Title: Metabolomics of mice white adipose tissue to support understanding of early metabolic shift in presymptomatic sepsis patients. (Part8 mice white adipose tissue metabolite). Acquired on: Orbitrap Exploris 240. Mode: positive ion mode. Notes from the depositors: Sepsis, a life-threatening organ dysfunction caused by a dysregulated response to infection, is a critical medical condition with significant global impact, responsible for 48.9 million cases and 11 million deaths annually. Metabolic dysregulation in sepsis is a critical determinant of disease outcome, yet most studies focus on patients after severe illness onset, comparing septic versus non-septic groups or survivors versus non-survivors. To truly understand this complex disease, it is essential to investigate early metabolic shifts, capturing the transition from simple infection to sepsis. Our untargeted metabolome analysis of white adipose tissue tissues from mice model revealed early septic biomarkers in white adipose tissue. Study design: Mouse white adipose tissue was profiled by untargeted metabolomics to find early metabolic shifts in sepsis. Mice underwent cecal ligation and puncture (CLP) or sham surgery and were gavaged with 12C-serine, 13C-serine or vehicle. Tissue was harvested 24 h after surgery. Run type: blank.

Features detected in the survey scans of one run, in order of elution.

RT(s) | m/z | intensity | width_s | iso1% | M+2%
831 | 464.431 | 7.0e4 | 13 | - | -
831 | 125.032 | 6.7e4 | 5 | - | -
832 | 518.812 | 7.9e4 | 27 | - | -
832 | 656.494 | 6.6e4 | 5 | - | -
833 | 85.101 | 7.5e4 | 27 | - | -
833 | 684.203 | 7.3e4 | 9 | - | -
833 | 67.054 | 6.9e4 | 7 | - | -
833 | 760.464 | 6.5e4 | 7 | - | -
834 | 380.337 | 6.4e4 | 9 | - | -
834 | 469.329 | 6.4e4 | 15 | - | -
834 | 229.143 | 5.9e4 | 20 | - | -
835 | 540.447 | 3.4e5 | 7 | 33 | -
835 | 565.855 | 9.2e4 | 10 | - | -
835 | 206.988 | 8.2e4 | 36 | - | -
835 | 225.185 | 6.4e4 | 5 | - | -
835 | 220.935 | 5.9e4 | 8 | - | -
835 | 431.778 | 5.4e4 | 5 | - | -
835 | 308.295 | 9.7e4 | 6 | - | -
835 | 701.410 | 5.3e4 | 7 | - | -
835 | 285.206 | 5.0e4 | 7 | - | -
836 | 359.352 | 7.5e4 | 11 | - | -
836 | 185.154 | 5.9e4 | 11 | - | -
837 | 199.133 | 6.3e4 | 44 | - | -
837 | 439.379 | 6.1e4 | 10 | - | -
837 | 233.175 | 5.8e4 | 12 | - | -
837 | 129.048 | 5.8e4 | 18 | - | -
837 | 279.232 | 5.7e4 | 10 | - | -
837 | 246.178 | 5.3e4 | 3 | - | -
837 | 528.768 | 6.9e4 | 30 | - | -
837 | 155.047 | 5.6e4 | 12 | - | -
837 | 183.174 | 5.6e4 | 3 | - | -
837 | 489.314 | 5.5e4 | 7 | - | -
838 | 612.468 | 7.7e4 | 8 | - | -
838 | 700.261 | 5.7e4 | 16 | - | -
839 | 496.421 | 2.9e5 | 7 | 33 | -
839 | 237.148 | 6.1e4 | 5 | - | -
839 | 125.107 | 5.7e4 | 7 | - | -
839 | 175.036 | 5.4e4 | 7 | - | -
839 | 251.164 | 5.2e4 | 7 | - | -
839 | 70.073 | 8.1e4 | 41 | - | -
839 | 319.284 | 7.2e4 | 5 | - | -
840 | 532.710 | 6.4e4 | 29 | - | -
841 | 633.280 | 7.4e4 | 28 | - | -
841 | 181.987 | 7.1e4 | 12 | - | -
841 | 369.384 | 6.3e4 | 11 | - | -
841 | 365.303 | 6.3e4 | 16 | - | -
841 | 246.243 | 5.6e4 | 11 | - | -
841 | 187.133 | 6.1e4 | 5 | - | -
841 | 481.890 | 5.8e4 | 7 | - | -
841 | 121.954 | 5.2e4 | 7 | - | -
841 | 637.468 | 4.6e4 | 5 | - | -
842 | 655.262 | 1.8e5 | 41 | - | -
842 | 511.328 | 5.7e4 | 5 | - | -
842 | 452.395 | 3.2e5 | 7 | 25 | -
842 | 568.442 | 1.0e5 | 10 | - | -
842 | 694.496 | 9.1e4 | 16 | - | -
842 | 600.698 | 7.1e4 | 26 | - | -
842 | 521.828 | 7.0e4 | 4 | - | -
842 | 114.066 | 6.8e4 | 7 | - | -
842 | 119.086 | 6.1e4 | 30 | - | -
843 | 350.326 | 6.6e4 | 35 | - | -
843 | 88.039 | 6.4e4 | 11 | - | -
844 | 649.303 | 3.2e5 | 51 | 33 | -
844 | 632.277 | 2.6e5 | 49 | - | -
844 | 320.316 | 9.1e4 | 7 | - | -
844 | 144.102 | 7.2e4 | 16 | - | -
844 | 684.204 | 7.0e4 | 16 | - | -
844 | 587.868 | 6.5e4 | 12 | - | -
844 | 218.212 | 6.5e4 | 3 | - | -
844 | 177.956 | 6.4e4 | 11 | - | -
844 | 246.178 | 5.7e4 | 6 | - | -
844 | 106.086 | 5.4e4 | 5 | - | -
844 | 303.289 | 3.0e5 | 7 | - | -
844 | 391.341 | 1.2e5 | 6 | - | -
844 | 225.185 | 6.5e4 | 11 | - | -
844 | 533.341 | 5.3e4 | 8 | - | -
845 | 187.096 | 5.4e4 | 8 | - | -
846 | 670.233 | 2.6e5 | 45 | 31 | -
846 | 347.125 | 7.4e4 | 22 | - | -
846 | 152.969 | 6.3e4 | 7 | - | -
846 | 423.275 | 6.0e4 | 11 | - | -
846 | 202.144 | 5.5e4 | 5 | - | -
846 | 615.455 | 5.3e4 | 7 | - | -
846 | 408.368 | 1.9e5 | 7 | - | -
846 | 518.369 | 1.2e5 | 7 | - | -
846 | 564.359 | 7.9e4 | 57 | - | -
846 | 470.812 | 7.9e4 | 11 | - | -
846 | 489.315 | 7.8e4 | 8 | - | -
846 | 601.374 | 6.7e4 | 16 | - | -
846 | 719.703 | 6.4e4 | 11 | - | -
846 | 143.107 | 6.4e4 | 11 | - | -
846 | 804.490 | 6.3e4 | 3 | - | -
846 | 270.279 | 5.1e4 | 4 | - | -
847 | 347.316 | 1.5e5 | 8 | - | -
847 | 380.301 | 7.6e4 | 21 | - | -
847 | 320.920 | 6.2e4 | 4 | - | -
847 | 285.206 | 5.9e4 | 7 | - | -
847 | 446.801 | 5.9e4 | 5 | - | -
847 | 336.326 | 5.3e4 | 5 | - | -
848 | 364.342 | 1.6e5 | 8 | - | -
848 | 296.899 | 9.2e4 | 34 | - | -
848 | 103.050 | 7.4e4 | 26 | - | -
848 | 716.437 | 7.1e4 | 11 | - | -
848 | 288.290 | 6.7e4 | 20 | - | -
848 | 135.969 | 6.3e4 | 10 | - | -
848 | 431.777 | 6.2e4 | 13 | - | -
848 | 385.638 | 1.0e5 | 14 | - | -
848 | 481.817 | 9.3e4 | 16 | - | -
848 | 488.158 | 7.6e4 | 14 | - | -
848 | 472.780 | 7.3e4 | 30 | - | -
848 | 513.416 | 6.8e4 | 4 | - | -
848 | 551.345 | 5.8e4 | 6 | - | -
848 | 215.164 | 5.2e4 | 7 | - | -
849 | 477.301 | 9.5e4 | 35 | - | -
849 | 300.290 | 6.4e4 | 22 | - | -
850 | 337.932 | 6.5e4 | 7 | - | -
850 | 529.333 | 5.8e4 | 9 | - | -
850 | 608.385 | 5.3e4 | 5 | - | -
850 | 684.296 | 5.2e4 | 6 | - | -
850 | 297.279 | 1.9e5 | 8 | - | -
850 | 104.071 | 6.3e4 | 11 | - | -
850 | 230.183 | 5.9e4 | 15 | - | -
850 | 265.252 | 5.8e4 | 7 | - | -
850 | 422.311 | 5.5e4 | 3 | - | -
851 | 125.032 | 6.4e4 | 24 | - | -
852 | 554.410 | 1.0e5 | 29 | - | -
852 | 181.987 | 6.3e4 | 5 | - | -
852 | 88.039 | 6.0e4 | 9 | - | -
852 | 804.488 | 5.8e4 | 6 | - | -
852 | 213.112 | 5.0e4 | 3 | - | -
852 | 614.572 | 4.9e4 | 5 | - | -
852 | 135.102 | 7.1e4 | 12 | - | -
852 | 313.310 | 6.6e4 | 28 | - | -
853 | 521.773 | 6.5e4 | 6 | - | -
853 | 153.127 | 6.4e4 | 19 | - | -
854 | 549.455 | 6.5e4 | 16 | - | -
854 | 184.133 | 6.3e4 | 12 | - | -
854 | 141.001 | 6.2e4 | 5 | - | -
854 | 156.102 | 5.0e4 | 8 | - | -
854 | 246.178 | 7.2e4 | 8 | - | -
854 | 380.337 | 7.0e4 | 13 | - | -
854 | 114.066 | 6.8e4 | 11 | - | -
854 | 233.175 | 6.8e4 | 24 | - | -
855 | 168.102 | 6.5e4 | 10 | - | -
855 | 241.143 | 6.4e4 | 14 | - | -
855 | 121.954 | 6.2e4 | 12 | - | -
855 | 158.118 | 6.1e4 | 14 | - | -
856 | 237.185 | 8.2e4 | 33 | - | -
856 | 133.960 | 4.7e4 | 3 | - | -
856 | 114.055 | 7.1e4 | 22 | - | -
856 | 187.096 | 6.8e4 | 20 | - | -
856 | 319.284 | 6.6e4 | 9 | - | -
856 | 132.102 | 5.7e4 | 9 | - | -
856 | 579.361 | 5.6e4 | 6 | - | -
856 | 125.107 | 4.9e4 | 5 | - | -
857 | 448.350 | 8.9e4 | 26 | - | -
857 | 434.852 | 7.0e4 | 64 | - | -
857 | 719.703 | 6.2e4 | 7 | - | -
857 | 196.126 | 5.7e4 | 12 | - | -
857 | 200.164 | 5.7e4 | 5 | - | -
858 | 548.452 | 1.9e5 | 35 | - | -
858 | 700.261 | 5.6e4 | 6 | - | -
858 | 191.143 | 5.0e4 | 4 | - | -
858 | 210.110 | 4.9e4 | 4 | - | -
859 | 440.268 | 6.2e4 | 9 | - | -
859 | 237.148 | 6.0e4 | 4 | - | -
859 | 631.894 | 5.3e4 | 5 | - | -
860 | 243.195 | 8.2e4 | 70 | - | -
860 | 70.073 | 7.1e4 | 15 | - | -
860 | 343.296 | 6.6e4 | 18 | - | -
860 | 694.496 | 7.2e4 | 16 | - | -
860 | 143.070 | 7.0e4 | 32 | - | -
860 | 245.051 | 6.1e4 | 8 | - | -
860 | 503.799 | 5.3e4 | 5 | - | -
861 | 153.127 | 8.4e4 | 9 | - | -
861 | 73.969 | 6.5e4 | 4 | - | -
861 | 207.174 | 5.4e4 | 8 | - | -
862 | 467.301 | 6.7e4 | 9 | - | -
862 | 267.268 | 6.2e4 | 9 | - | -
862 | 183.174 | 7.7e4 | 6 | - | -
862 | 172.170 | 6.9e4 | 5 | - | -
862 | 268.227 | 6.0e4 | 26 | - | -
862 | 614.484 | 5.9e4 | 7 | - | -
862 | 556.442 | 5.9e4 | 6 | - | -
862 | 304.941 | 5.6e4 | 9 | - | -
862 | 337.932 | 5.6e4 | 5 | - | -
863 | 518.812 | 7.3e4 | 10 | - | -
863 | 215.126 | 6.5e4 | 20 | - | -
863 | 148.977 | 6.5e4 | 6 | - | -
863 | 361.222 | 6.4e4 | 11 | - | -
863 | 521.773 | 5.7e4 | 6 | - | -
864 | 469.296 | 9.0e4 | 21 | - | -
864 | 457.329 | 8.6e4 | 9 | - | -
864 | 444.254 | 8.0e4 | 5 | - | -
864 | 136.990 | 7.5e4 | 79 | - | -
864 | 272.259 | 7.3e4 | 5 | - | -
864 | 407.186 | 7.1e4 | 10 | - | -
864 | 716.437 | 6.3e4 | 11 | - | -
864 | 543.842 | 1.0e5 | 34 | - | -
864 | 129.048 | 7.7e4 | 35 | - | -
864 | 210.110 | 6.6e4 | 7 | - | -
864 | 506.192 | 6.5e4 | 9 | - | -
865 | 371.226 | 1.0e5 | 16 | - | -
865 | 341.269 | 7.3e4 | 7 | - | -
865 | 488.158 | 7.2e4 | 21 | - | -
865 | 246.178 | 6.2e4 | 8 | - | -
865 | 549.455 | 5.8e4 | 5 | - | -
865 | 121.954 | 5.2e4 | 6 | - | -
865 | 475.173 | 7.5e4 | 10 | - | -
865 | 684.203 | 6.2e4 | 7 | - | -
866 | 220.935 | 6.2e4 | 16 | - | -
866 | 67.054 | 5.3e4 | 5 | - | -
867 | 477.301 | 9.1e4 | 24 | - | -
867 | 614.572 | 7.4e4 | 7 | - | -
867 | 591.496 | 7.2e4 | 15 | - | -
867 | 177.956 | 6.6e4 | 16 | - | -
867 | 114.066 | 6.5e4 | 9 | - | -
867 | 587.868 | 6.3e4 | 13 | - | -
867 | 348.311 | 5.9e4 | 9 | - | -
867 | 691.350 | 5.9e4 | 10 | - | -
867 | 267.158 | 5.2e4 | 5 | - | -
867 | 439.379 | 7.4e4 | 18 | - | -
867 | 265.180 | 7.3e4 | 6 | - | -
867 | 192.008 | 6.4e4 | 13 | - | -
868 | 111.055 | 5.4e4 | 6 | - | -
869 | 184.133 | 7.3e4 | 25 | - | -
869 | 423.275 | 7.2e4 | 9 | - | -
869 | 496.421 | 6.8e4 | 22 | - | -
869 | 513.416 | 6.5e4 | 17 | - | -
869 | 533.341 | 5.7e4 | 7 | - | -
869 | 719.703 | 5.6e4 | 3 | - | -
869 | 356.279 | 1.9e5 | 7 | - | -
869 | 521.829 | 8.7e4 | 38 | - | -
869 | 369.384 | 6.7e4 | 13 | - | -
869 | 148.097 | 6.5e4 | 49 | - | -
869 | 125.107 | 5.8e4 | 6 | - | -
870 | 190.988 | 7.7e4 | 18 | - | -
870 | 197.117 | 7.4e4 | 42 | - | -
870 | 315.253 | 7.3e4 | 8 | - | -
870 | 760.463 | 7.1e4 | 30 | - | -
870 | 402.358 | 7.0e4 | 16 | - | -
870 | 331.889 | 6.9e4 | 30 | - | -
870 | 313.178 | 6.3e4 | 19 | - | -
871 | 601.374 | 8.3e4 | 20 | - | -
871 | 109.065 | 7.6e4 | 11 | - | -
871 | 103.050 | 7.1e4 | 11 | - | -
871 | 282.204 | 6.2e4 | 17 | - | -
871 | 361.222 | 6.1e4 | 3 | - | -
871 | 434.852 | 6.1e4 | 6 | - | -
871 | 551.346 | 5.7e4 | 7 | - | -
871 | 278.246 | 5.2e4 | 5 | - | -
871 | 70.073 | 6.9e4 | 15 | - | -
871 | 272.258 | 6.2e4 | 8 | - | -
871 | 88.039 | 6.1e4 | 15 | - | -
871 | 352.160 | 4.9e4 | 10 | - | -
872 | 319.284 | 6.1e4 | 9 | - | -
872 | 239.127 | 5.4e4 | 12 | - | -
872 | 521.773 | 5.3e4 | 4 | - | -
873 | 202.144 | 6.1e4 | 12 | - | -
873 | 67.054 | 6.1e4 | 11 | - | -
873 | 141.001 | 5.5e4 | 11 | - | -
873 | 385.638 | 8.1e4 | 9 | - | -
873 | 88.087 | 6.5e4 | 6 | - | -
873 | 347.126 | 6.1e4 | 9 | - | -
873 | 196.126 | 5.6e4 | 7 | - | -
874 | 97.101 | 7.7e4 | 13 | - | -
875 | 192.008 | 7.9e4 | 3 | - | -
875 | 343.296 | 6.5e4 | 14 | - | -
875 | 218.211 | 5.9e4 | 11 | - | -
875 | 744.453 | 5.6e4 | 9 | - | -
875 | 180.102 | 5.5e4 | 15 | - | -
875 | 257.248 | 7.0e4 | 21 | - | -
875 | 199.133 | 6.0e4 | 6 | - | -
876 | 334.308 | 1.3e5 | 16 | - | -
876 | 365.303 | 6.8e4 | 14 | - | -
876 | 253.946 | 5.1e4 | 6 | - | -
877 | 88.022 | 7.3e4 | 8 | - | -
877 | 422.311 | 6.8e4 | 18 | - | -
877 | 168.102 | 6.3e4 | 16 | - | -
877 | 114.055 | 6.8e4 | 7 | - | -
877 | 152.969 | 6.6e4 | 4 | - | -
877 | 469.296 | 6.0e4 | 9 | - | -
877 | 328.011 | 5.4e4 | 5 | - | -
878 | 491.309 | 8.6e4 | 12 | - | -
878 | 804.489 | 6.5e4 | 10 | - | -
878 | 533.341 | 5.7e4 | 3 | - | -
878 | 320.921 | 5.6e4 | 7 | - | -
879 | 158.118 | 4.9e4 | 7 | - | -
879 | 394.352 | 7.7e4 | 12 | - | -
879 | 503.799 | 7.0e4 | 18 | - | -
879 | 225.185 | 7.0e4 | 26 | - | -
879 | 431.777 | 6.4e4 | 9 | - | -
879 | 133.959 | 5.9e4 | 8 | - | -
879 | 246.243 | 5.4e4 | 5 | - | -
880 | 89.964 | 7.3e4 | 11 | - | -
880 | 700.260 | 6.9e4 | 10 | - | -
880 | 207.174 | 6.6e4 | 7 | - | -
881 | 535.335 | 8.1e4 | 12 | - | -
881 | 495.224 | 8.0e4 | 6 | - | -
881 | 177.956 | 7.7e4 | 18 | - | -
881 | 89.085 | 8.6e4 | 31 | - | -
881 | 361.222 | 7.1e4 | 8 | - | -
881 | 380.301 | 5.8e4 | 7 | - | -
882 | 488.158 | 8.4e4 | 5 | - | -
882 | 192.008 | 8.3e4 | 13 | - | -
882 | 319.284 | 6.3e4 | 9 | - | -
882 | 477.803 | 5.3e4 | 7 | - | -
883 | 491.309 | 9.9e4 | 10 | - | -
883 | 380.337 | 6.1e4 | 7 | - | -
883 | 514.790 | 4.9e4 | 6 | - | -
883 | 631.393 | 7.2e4 | 28 | - | -
883 | 185.154 | 6.5e4 | 8 | - | -
883 | 175.036 | 6.0e4 | 5 | - | -
883 | 439.380 | 6.0e4 | 19 | - | -
883 | 143.107 | 6.0e4 | 6 | - | -
883 | 521.773 | 5.9e4 | 3 | - | -
883 | 653.407 | 5.6e4 | 7 | - | -
884 | 272.258 | 8.6e4 | 12 | - | -
885 | 716.437 | 7.3e4 | 9 | - | -
885 | 471.795 | 6.8e4 | 8 | - | -
885 | 397.271 | 5.5e4 | 5 | - | -
885 | 104.071 | 5.4e4 | 7 | - | -
885 | 566.570 | 7.1e4 | 8 | - | -
885 | 701.410 | 7.1e4 | 14 | - | -
886 | 106.086 | 7.6e4 | 22 | - | -
886 | 207.159 | 6.9e4 | 41 | - | -
886 | 89.964 | 6.4e4 | 4 | - | -
886 | 744.453 | 5.8e4 | 9 | - | -
886 | 191.143 | 4.7e4 | 6 | - | -
887 | 289.274 | 7.4e4 | 40 | - | -
887 | 376.820 | 7.0e4 | 4 | - | -
887 | 361.222 | 6.5e4 | 5 | - | -
887 | 225.185 | 6.5e4 | 10 | - | -
887 | 268.227 | 6.4e4 | 20 | - | -
887 | 489.314 | 6.2e4 | 6 | - | -
887 | 804.489 | 9.1e4 | 10 | - | -
887 | 213.112 | 5.7e4 | 5 | - | -
888 | 114.066 | 7.0e4 | 10 | - | -
889 | 543.842 | 7.7e4 | 12 | - | -
889 | 187.096 | 7.4e4 | 16 | - | -
889 | 136.990 | 7.1e4 | 10 | - | -
889 | 587.868 | 6.6e4 | 15 | - | -
889 | 445.288 | 5.8e4 | 4 | - | -
889 | 348.311 | 4.8e4 | 9 | - | -
889 | 470.812 | 6.5e4 | 7 | - | -
889 | 556.442 | 5.1e4 | 5 | - | -
889 | 309.227 | 5.0e4 | 5 | - | -
890 | 467.301 | 7.3e4 | 11 | - | -
890 | 313.310 | 6.3e4 | 30 | - | -
890 | 617.384 | 5.9e4 | 7 | - | -
890 | 412.378 | 2.8e5 | 7 | 29 | -
890 | 319.284 | 7.1e4 | 10 | - | -
890 | 471.795 | 6.3e4 | 3 | - | -
890 | 163.112 | 5.6e4 | 7 | - | -
891 | 185.154 | 7.6e4 | 5 | - | -
891 | 555.354 | 6.4e4 | 5 | - | -
891 | 88.087 | 6.4e4 | 9 | - | -
891 | 148.097 | 5.3e4 | 9 | - | -
891 | 202.144 | 5.0e4 | 5 | - | -
892 | 532.710 | 5.2e4 | 8 | - | -
892 | 242.212 | 7.4e4 | 6 | - | -
892 | 284.267 | 6.5e4 | 5 | - | -
892 | 135.102 | 6.3e4 | 32 | - | -
892 | 573.358 | 6.1e4 | 6 | - | -
892 | 196.126 | 5.1e4 | 10 | - | -
894 | 207.159 | 5.9e4 | 3 | - | -
895 | 265.253 | 6.8e4 | 9 | - | -
895 | 305.245 | 6.5e4 | 4 | - | -
895 | 551.345 | 5.8e4 | 6 | - | -
895 | 422.311 | 5.8e4 | 8 | - | -
895 | 207.174 | 5.3e4 | 5 | - | -
896 | 628.195 | 3.1e5 | 7 | - | -
896 | 257.247 | 6.3e4 | 4 | - | -
896 | 153.127 | 5.2e4 | 4 | - | -
